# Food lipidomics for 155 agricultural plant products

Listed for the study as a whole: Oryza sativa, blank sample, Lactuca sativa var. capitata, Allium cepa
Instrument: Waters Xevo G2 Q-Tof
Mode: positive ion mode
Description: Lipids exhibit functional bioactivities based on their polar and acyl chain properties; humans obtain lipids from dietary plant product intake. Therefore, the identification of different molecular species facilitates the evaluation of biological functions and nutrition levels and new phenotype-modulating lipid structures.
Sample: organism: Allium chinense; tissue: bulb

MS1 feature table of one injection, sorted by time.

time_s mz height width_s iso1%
447 963.780 6.2e2 2 -
447 914.677 2.9e2 3 -
448 871.570 8.9e2 8 43
448 156.138 4.6e2 2 -
448 1023.850 4.2e2 4 -
448 714.510 3.8e2 3 -
448 920.289 3.6e2 3 -
448 913.652 3.5e2 4 -
448 778.667 2.9e2 4 -
449 715.525 4.6e2 2 -
449 782.545 3.2e2 5 -
449 936.832 2.9e2 2 -
449 766.700 6.4e2 2 -
449 906.770 3.4e2 2 -
449 129.108 3.4e2 2 -
449 741.686 3.2e2 5 -
449 897.791 3.2e2 3 -
449 854.707 9.0e2 2 -
449 855.739 6.2e2 5 -
449 129.102 5.0e2 2 -
449 881.723 4.0e2 2 -
450 895.756 6.9e2 5 71
450 301.219 3.6e2 5 -
450 922.297 3.1e2 2 -
450 392.284 6.0e2 1 -
450 910.734 3.5e2 2 -
450 784.584 3.5e2 4 -
450 169.130 7.3e2 3 -
450 690.497 6.4e2 6 -
450 171.149 6.3e2 4 -
450 419.309 3.9e2 2 -
450 139.122 3.8e2 9 -
451 151.124 4.2e2 4 -
451 918.816 7.6e2 2 -
451 912.762 4.3e2 2 -
451 167.038 3.2e2 2 -
451 740.690 4.1e2 2 -
451 882.771 3.9e2 2 -
452 923.771 5.2e2 2 -
452 692.517 4.1e2 3 -
452 871.590 3.7e2 3 -
452 114.093 3.4e2 7 -
452 219.171 3.1e2 3 -
452 856.740 3.0e2 3 -
452 920.745 4.4e2 3 -
452 427.381 5.9e2 5 -
452 413.263 4.8e2 1 -
452 206.151 4.1e2 3 -
452 882.719 3.8e2 3 -
453 392.287 6.9e2 2 -
453 714.506 5.4e2 2 61
453 301.213 3.4e2 5 -
453 190.958 9.3e2 15 -
453 767.692 5.1e2 7 -
453 794.732 4.9e2 2 -
453 199.168 4.9e2 1 -
453 942.802 4.5e2 3 -
453 718.527 4.2e2 2 -
453 338.341 4.0e2 6 -
453 207.158 3.6e2 2 -
453 842.729 5.5e2 2 -
453 754.682 4.5e2 2 -
453 885.699 3.9e2 1 -
453 855.718 3.9e2 2 -
454 918.803 7.3e2 2 -
454 690.510 7.0e2 6 -
454 167.033 4.7e2 7 -
454 716.517 4.2e2 4 -
454 959.821 3.4e2 2 -
454 842.714 5.7e2 3 -
454 938.733 5.3e2 2 -
454 843.732 3.7e2 3 41
454 782.574 4.2e2 6 -
455 170.127 9.0e2 4 -
455 691.512 7.3e2 2 -
455 207.161 4.6e2 3 -
455 338.347 2.9e2 1 -
455 183.148 5.7e2 6 -
455 171.149 4.9e2 2 -
455 882.762 4.2e2 4 -
455 871.743 3.9e2 4 -
455 714.507 5.5e2 3 -
456 630.582 9.9e2 2 -
456 910.789 6.3e2 2 -
456 871.564 4.7e2 2 -
456 759.569 3.4e2 3 -
456 909.750 8.7e2 2 -
456 301.208 4.8e2 2 -
456 758.552 5.4e2 2 -
456 575.505 3.1e2 3 -
456 896.795 2.9e2 2 -
457 188.955 7.2e2 3 -
457 911.793 5.3e2 2 -
457 125.111 4.0e2 4 -
457 910.773 7.3e2 10 -
458 781.717 3.1e2 2 -
458 938.775 3.0e2 5 -
458 909.766 7.2e2 2 -
458 427.380 5.0e2 1 -
458 873.698 3.4e2 1 -
458 894.744 8.2e2 1 -
458 128.108 4.3e2 3 -
458 392.295 4.3e2 10 -
458 125.107 6.7e2 8 -
458 792.712 6.6e2 4 -
458 782.588 3.3e2 7 -
458 882.744 3.3e2 2 -
458 419.314 3.0e2 2 -
459 896.752 7.2e2 1 -
459 251.191 3.1e2 6 -
459 754.701 9.2e2 5 -
459 167.034 5.3e2 5 -
459 692.508 5.0e2 3 -
459 858.790 2.9e2 2 -
459 199.177 2.9e2 3 -
459 870.739 8.1e2 6 -
459 111.094 6.6e2 3 -
459 301.219 4.4e2 10 -
459 793.703 3.4e2 3 -
460 171.148 3.8e2 4 -
461 183.144 4.1e2 6 -
461 114.093 2.9e2 3 -
461 1095.320 9.0e2 4 -
461 279.159 4.5e2 6 -
461 137.105 3.9e2 5 -
462 982.805 6.2e2 6 -
462 895.586 5.6e2 4 -
462 714.498 3.5e2 8 -
462 878.721 3.1e2 4 -
463 982.817 7.2e2 5 88
463 188.958 6.9e2 9 -
463 792.701 6.3e2 6 -
463 536.442 4.9e2 8 -
463 758.585 4.5e2 10 -
463 969.831 3.2e2 6 -
463 953.810 2.9e2 7 -
464 871.577 6.7e2 9 -
464 969.809 5.4e2 6 -
464 207.162 4.4e2 15 -
465 858.760 7.8e2 4 -
465 536.426 4.6e2 2 -
465 780.705 5.9e2 10 -
465 861.694 5.1e2 6 -
465 926.766 4.9e2 4 -
465 691.502 4.3e2 3 -
465 716.519 3.1e2 6 -
466 794.692 4.8e2 2 -
466 885.693 3.8e2 4 -
466 392.286 3.8e2 4 -
467 994.336 7.7e2 3 73
467 887.713 6.2e2 6 -
467 781.697 5.9e2 6 -
467 899.781 5.1e2 3 -
467 128.105 3.4e2 4 -
467 950.774 8.3e2 3 -
467 188.961 7.6e2 6 -
467 758.562 5.2e2 6 -
468 997.821 9.1e2 5 -
468 806.717 7.4e2 3 -
468 872.568 6.2e2 5 -
468 888.710 6.1e2 3 -
468 910.786 5.6e2 5 -
468 973.778 3.0e2 6 -
469 997.800 3.8e2 5 -
469 886.670 4.7e2 3 -
469 795.522 2.9e2 5 -
470 845.746 9.5e2 4 -
470 950.745 6.6e2 3 -
470 886.772 5.7e2 7 -
471 809.726 4.6e2 5 -
471 797.516 9.2e2 3 -
471 806.723 8.4e2 5 40
471 409.381 4.5e2 4 -
471 750.631 2.8e2 2 -
471 794.685 7.4e2 2 -
471 427.377 5.2e2 6 -
472 155.118 4.5e2 1 -
472 759.559 3.8e2 2 -
472 769.723 7.5e2 3 -
472 797.527 6.9e2 2 41
472 183.151 5.1e2 11 -
472 171.153 4.3e2 12 -
472 923.752 7.0e2 3 -
472 876.735 4.2e2 3 -
472 810.729 3.0e2 4 -
472 894.767 4.9e2 2 -
472 171.148 4.4e2 2 -
472 770.712 3.0e2 3 -
473 190.958 7.1e2 15 -
473 809.692 5.2e2 4 -
473 125.105 3.7e2 14 -
474 714.515 4.7e2 12 -
474 872.585 3.9e2 14 -
474 885.753 3.8e2 9 -
474 987.832 3.8e2 3 -
474 301.222 3.4e2 13 -
474 128.110 7.1e2 3 -
475 718.541 5.9e2 9 -
476 871.573 5.8e2 11 -
476 796.712 3.7e2 4 -
